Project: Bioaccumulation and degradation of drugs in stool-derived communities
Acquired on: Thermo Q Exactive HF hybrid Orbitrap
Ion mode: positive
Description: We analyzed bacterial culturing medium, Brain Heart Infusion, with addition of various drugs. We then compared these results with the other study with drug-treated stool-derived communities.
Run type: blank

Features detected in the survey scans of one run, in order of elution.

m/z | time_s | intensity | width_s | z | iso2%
295.871 | 58 | 5.1e4 | 6 | - | -
144.066 | 59 | 8.5e4 | 22 | - | -
181.122 | 59 | 7.3e4 | 10 | - | -
111.522 | 59 | 5.8e4 | 4 | - | -
200.972 | 59 | 5.7e4 | 7 | - | -
99.014 | 59 | 1.4e5 | 3 | - | -
182.022 | 59 | 1.1e5 | 22 | - | -
154.086 | 59 | 1.1e5 | 9 | - | -
318.908 | 59 | 6.4e4 | 8 | - | -
566.570 | 60 | 1.4e5 | 42 | - | -
394.353 | 60 | 7.6e4 | 8 | - | -
155.994 | 60 | 7.4e4 | 8 | - | -
167.101 | 60 | 2.1e5 | 55 | - | -
336.311 | 60 | 1.1e5 | 17 | - | -
277.860 | 60 | 8.6e4 | 39 | - | -
218.211 | 60 | 7.8e4 | 8 | - | -
282.910 | 60 | 6.7e4 | 5 | - | -
183.681 | 60 | 6.6e4 | 7 | - | -
393.220 | 60 | 6.3e4 | 4 | - | -
133.099 | 60 | 6.3e4 | 4 | - | -
96.972 | 60 | 6.0e4 | 4 | - | -
141.102 | 60 | 5.9e4 | 3 | - | -
280.163 | 60 | 4.9e4 | 3 | - | -
115.123 | 61 | 2.7e5 | 25 | - | -
182.976 | 61 | 2.6e5 | 11 | - | -
255.006 | 61 | 1.6e5 | 5 | - | -
271.167 | 61 | 7.7e4 | 24 | - | -
93.074 | 61 | 6.9e4 | 11 | - | -
101.108 | 61 | 6.7e4 | 17 | - | -
134.118 | 61 | 6.3e4 | 2 | - | -
465.791 | 61 | 4.6e4 | 3 | - | -
64.016 | 61 | 2.8e5 | 20 | - | -
171.993 | 61 | 8.7e4 | 3 | - | -
99.092 | 61 | 6.4e4 | 3 | - | -
141.091 | 61 | 6.3e4 | 4 | - | -
143.962 | 61 | 4.7e4 | 3 | - | -
359.910 | 61 | 1.7e5 | 5 | - | -
316.891 | 61 | 8.2e4 | 3 | - | -
121.084 | 61 | 7.8e4 | 4 | - | -
345.848 | 61 | 5.8e4 | 14 | - | -
409.820 | 62 | 7.2e4 | 9 | - | -
167.118 | 62 | 5.8e4 | 4 | - | -
141.139 | 62 | 5.1e4 | 6 | - | -
254.161 | 62 | 5.1e4 | 3 | - | -
100.040 | 62 | 4.7e4 | 2 | - | -
287.980 | 62 | 9.9e4 | 5 | - | -
159.157 | 62 | 8.5e4 | 10 | - | -
105.070 | 62 | 8.4e4 | 44 | - | -
183.001 | 62 | 6.9e4 | 4 | - | -
98.962 | 63 | 6.4e4 | 9 | - | -
327.882 | 63 | 5.8e4 | 5 | - | -
77.039 | 63 | 1.2e5 | 6 | - | -
107.518 | 63 | 6.9e4 | 10 | - | -
112.051 | 63 | 5.6e4 | 5 | - | -
304.892 | 63 | 1.0e5 | 28 | - | -
242.022 | 63 | 8.9e4 | 18 | - | -
304.917 | 63 | 8.2e4 | 26 | - | -
263.058 | 63 | 8.2e4 | 19 | - | -
117.074 | 63 | 7.1e4 | 2 | - | -
137.071 | 63 | 7.0e4 | 26 | - | -
294.207 | 63 | 6.7e4 | 10 | - | -
140.126 | 63 | 6.3e4 | 3 | - | -
140.991 | 63 | 5.7e4 | 6 | - | -
237.170 | 64 | 1.1e5 | 55 | - | -
239.149 | 64 | 9.2e4 | 7 | - | -
196.221 | 64 | 8.5e4 | 13 | - | -
235.154 | 64 | 8.1e4 | 5 | - | -
216.138 | 64 | 7.5e4 | 23 | - | -
143.962 | 64 | 6.7e4 | 5 | - | -
218.011 | 64 | 6.5e4 | 7 | - | -
152.082 | 64 | 6.0e4 | 4 | - | -
397.793 | 64 | 5.3e4 | 4 | - | -
214.035 | 64 | 9.6e4 | 5 | - | -
69.070 | 64 | 8.7e4 | 34 | - | -
159.121 | 64 | 8.3e4 | 22 | - | -
81.045 | 64 | 7.2e4 | 9 | - | -
182.294 | 64 | 6.9e4 | 9 | - | -
69.045 | 64 | 6.8e4 | 7 | - | -
112.095 | 64 | 6.7e4 | 5 | - | -
145.979 | 64 | 5.8e4 | 5 | - | -
230.248 | 64 | 4.6e4 | 3 | - | -
189.142 | 65 | 2.6e5 | 5 | - | -
183.032 | 65 | 1.3e5 | 7 | - | -
182.998 | 65 | 9.9e4 | 10 | - | -
380.337 | 65 | 9.7e4 | 23 | - | -
536.165 | 65 | 8.9e4 | 31 | - | -
254.140 | 65 | 7.9e4 | 12 | - | -
143.981 | 65 | 7.8e4 | 8 | - | -
170.961 | 65 | 7.3e4 | 32 | - | -
194.118 | 65 | 7.2e4 | 4 | - | -
272.150 | 65 | 6.4e4 | 3 | - | -
196.184 | 65 | 5.9e4 | 8 | - | -
157.142 | 65 | 5.2e4 | 2 | - | -
452.395 | 65 | 5.1e4 | 2 | - | -
190.123 | 65 | 5.0e4 | 5 | - | -
224.988 | 65 | 8.2e4 | 7 | - | -
182.970 | 65 | 7.7e4 | 13 | - | -
331.002 | 65 | 6.9e4 | 14 | - | -
322.883 | 65 | 5.7e4 | 2 | - | -
108.518 | 65 | 4.6e4 | 3 | - | -
148.097 | 65 | 3.7e4 | 3 | - | -
128.107 | 65 | 4.8e5 | 9 | - | -
139.095 | 65 | 3.2e5 | 10 | - | -
182.978 | 65 | 2.1e5 | 4 | - | -
129.066 | 65 | 1.9e5 | 82 | - | -
77.039 | 65 | 1.2e5 | 3 | - | -
182.942 | 65 | 1.2e5 | 6 | - | -
95.049 | 65 | 8.4e4 | 7 | - | -
171.138 | 65 | 8.1e4 | 11 | - | -
117.066 | 65 | 6.3e4 | 5 | - | -
191.128 | 65 | 6.1e4 | 4 | - | -
364.798 | 65 | 5.9e4 | 6 | - | -
366.798 | 65 | 5.7e4 | 7 | - | -
198.177 | 66 | 1.7e5 | 7 | - | -
99.014 | 66 | 1.0e5 | 2 | - | -
111.985 | 66 | 8.0e4 | 12 | - | -
610.624 | 66 | 7.9e4 | 7 | - | -
126.077 | 66 | 7.8e4 | 5 | - | -
336.803 | 66 | 6.9e4 | 6 | - | -
465.791 | 66 | 6.2e4 | 9 | - | -
277.191 | 66 | 6.2e4 | 3 | - | -
420.319 | 66 | 4.4e4 | 2 | - | -
212.165 | 66 | 4.3e4 | 5 | - | -
171.099 | 66 | 1.1e5 | 5 | - | -
330.931 | 66 | 1.1e5 | 8 | - | -
112.051 | 66 | 6.5e4 | 4 | - | -
168.920 | 66 | 5.4e4 | 17 | - | -
182.976 | 67 | 2.4e5 | 16 | - | -
256.175 | 67 | 5.5e4 | 4 | - | -
196.154 | 67 | 5.1e4 | 2 | - | -
199.144 | 67 | 4.9e4 | 5 | - | -
112.956 | 67 | 4.7e4 | 4 | - | -
198.149 | 67 | 6.5e4 | 4 | - | -
178.035 | 67 | 5.4e4 | 5 | - | -
300.202 | 67 | 5.1e4 | 9 | - | -
188.128 | 67 | 5.0e4 | 5 | - | -
139.073 | 68 | 1.2e5 | 7 | - | -
187.985 | 68 | 8.6e4 | 17 | - | -
121.084 | 68 | 6.7e4 | 3 | - | -
125.074 | 68 | 6.3e4 | 3 | - | -
98.985 | 68 | 6.0e4 | 4 | - | -
208.181 | 68 | 5.6e4 | 4 | - | -
680.480 | 68 | 2.8e5 | 71 | - | -
143.082 | 68 | 1.9e5 | 77 | - | -
214.102 | 68 | 1.7e5 | 7 | - | -
137.107 | 68 | 1.4e5 | 15 | - | -
339.345 | 68 | 1.4e5 | 37 | - | -
77.039 | 68 | 1.3e5 | 2 | - | -
582.593 | 68 | 8.9e4 | 17 | - | -
183.102 | 68 | 8.0e4 | 21 | - | -
180.102 | 68 | 6.6e4 | 2 | - | -
214.070 | 68 | 5.8e4 | 3 | - | -
331.917 | 68 | 5.5e4 | 3 | - | -
189.114 | 68 | 5.5e4 | 3 | - | -
141.928 | 68 | 5.1e4 | 3 | - | -
181.122 | 68 | 4.8e4 | 4 | - | -
198.134 | 68 | 4.7e4 | 5 | - | -
208.154 | 68 | 1.5e5 | 8 | - | -
212.118 | 68 | 7.8e4 | 17 | - | -
276.897 | 68 | 6.3e4 | 11 | - | -
207.088 | 68 | 5.7e4 | 7 | - | -
183.983 | 69 | 7.2e4 | 4 | - | -
222.016 | 69 | 5.8e4 | 5 | - | -
187.144 | 69 | 5.5e4 | 9 | - | -
243.018 | 69 | 6.3e4 | 5 | - | -
144.989 | 69 | 5.2e4 | 3 | - | -
460.270 | 70 | 8.2e4 | 18 | - | -
313.929 | 70 | 7.4e4 | 5 | - | -
112.112 | 70 | 5.5e4 | 7 | - | -
199.996 | 70 | 1.2e5 | 5 | - | -
295.871 | 70 | 6.1e4 | 11 | - | -
77.999 | 70 | 6.1e4 | 5 | - | -
345.894 | 70 | 1.4e5 | 10 | - | -
132.108 | 70 | 1.1e5 | 5 | - | -
709.515 | 70 | 1.1e5 | 33 | - | -
140.071 | 70 | 7.0e4 | 7 | - | -
163.129 | 71 | 1.1e5 | 4 | - | -
393.220 | 71 | 5.5e4 | 7 | - | -
240.991 | 71 | 1.2e5 | 6 | - | -
99.014 | 71 | 1.1e5 | 5 | - | -
358.962 | 71 | 1.0e5 | 28 | - | -
140.043 | 71 | 1.0e5 | 7 | - | -
124.093 | 71 | 8.9e4 | 13 | - | -
322.883 | 71 | 6.8e4 | 6 | - | -
189.149 | 71 | 5.1e4 | 3 | - | -
174.957 | 71 | 4.8e4 | 7 | - | -
478.823 | 72 | 1.2e5 | 23 | - | -
109.101 | 72 | 6.6e4 | 17 | - | -
169.097 | 72 | 6.4e4 | 12 | - | -
72.083 | 72 | 5.2e4 | 3 | - | -
140.992 | 72 | 4.8e4 | 3 | - | -
99.081 | 72 | 4.8e4 | 3 | - | -
565.567 | 73 | 3.4e5 | 77 | - | -
142.962 | 73 | 2.2e5 | 12 | - | -
196.180 | 73 | 1.7e5 | 44 | - | -
214.145 | 73 | 1.0e5 | 22 | - | -
309.227 | 73 | 7.8e4 | 4 | - | -
438.379 | 73 | 7.5e4 | 12 | - | -
133.032 | 73 | 7.3e4 | 3 | - | -
133.061 | 73 | 6.9e4 | 9 | - | -
